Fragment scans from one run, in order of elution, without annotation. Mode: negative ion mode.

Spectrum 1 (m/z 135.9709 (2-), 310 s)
{"peak_list": [[135.971,100],[80.965,8],[105.960,2],[109.942,2],[91.632,1],[79.957,1],[142.168,1]]}

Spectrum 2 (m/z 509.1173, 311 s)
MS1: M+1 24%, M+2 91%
{"peak_list": [[281.249,100],[78.919,74],[152.996,9],[80.917,3],[356.811,2]]}

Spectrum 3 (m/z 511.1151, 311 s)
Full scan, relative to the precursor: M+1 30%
{"peak_list": [[80.917,100],[283.266,21],[78.919,18],[281.249,7],[282.252,6],[152.996,4]]}

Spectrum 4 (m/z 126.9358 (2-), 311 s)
{"peak_list": [[82.946,100],[126.936,5],[83.050,4]]}

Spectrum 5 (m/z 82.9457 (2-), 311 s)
{"peak_list": [[82.946,100],[81.034,1],[91.634,1],[97.669,1],[77.075,1],[57.459,1],[59.418,1],[72.881,1],[77.978,1],[80.611,1],[64.179,1],[103.853,1],[100.010,1]]}

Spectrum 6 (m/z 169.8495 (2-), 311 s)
{"peak_list": [[169.850,100],[126.002,53],[80.917,13],[57.975,9],[56.980,7],[78.918,5],[126.101,4],[126.064,3],[57.034,1],[126.093,1]]}

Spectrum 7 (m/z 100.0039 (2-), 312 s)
{"peak_list": [[100.004,100],[57.975,1]]}

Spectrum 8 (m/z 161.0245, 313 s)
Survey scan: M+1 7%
{"peak_list": [[161.025,100],[117.035,27]]}

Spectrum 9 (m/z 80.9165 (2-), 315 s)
{"peak_list": [[80.917,100],[96.781,1],[60.181,1],[84.603,1],[92.091,1],[65.803,1],[74.920,1],[53.565,1],[63.466,1]]}

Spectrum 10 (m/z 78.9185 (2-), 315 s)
{"peak_list": [[78.919,100],[63.962,19],[91.633,8],[80.786,1],[54.585,1],[60.767,1],[57.077,1]]}

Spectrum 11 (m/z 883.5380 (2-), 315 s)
{"peak_list": [[281.249,100],[241.012,67],[303.233,59],[152.996,32],[78.959,29],[223.001,14],[96.970,9],[259.022,8],[259.243,7],[297.038,6],[283.264,5],[315.049,5],[417.241,4],[255.233,4]]}

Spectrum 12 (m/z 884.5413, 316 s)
{"peak_list": [[281.249,100],[241.012,99],[282.252,60],[303.233,57],[152.996,47],[78.959,46],[304.236,39],[223.001,20],[96.970,15],[242.015,14],[259.022,11],[283.264,8],[297.038,8],[259.243,7]]}

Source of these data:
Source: Mus musculus
Acquired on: Thermo Exactive Plus Orbitrap
Study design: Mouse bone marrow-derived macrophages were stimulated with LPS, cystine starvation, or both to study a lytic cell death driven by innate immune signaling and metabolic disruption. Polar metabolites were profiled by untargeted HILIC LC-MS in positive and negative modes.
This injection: genotype: wild type; time: 9 h; material: bone marrow-derived macrophages; treatment: cystine starvation plus LPS; method: HILIC, negative mode
Dataset: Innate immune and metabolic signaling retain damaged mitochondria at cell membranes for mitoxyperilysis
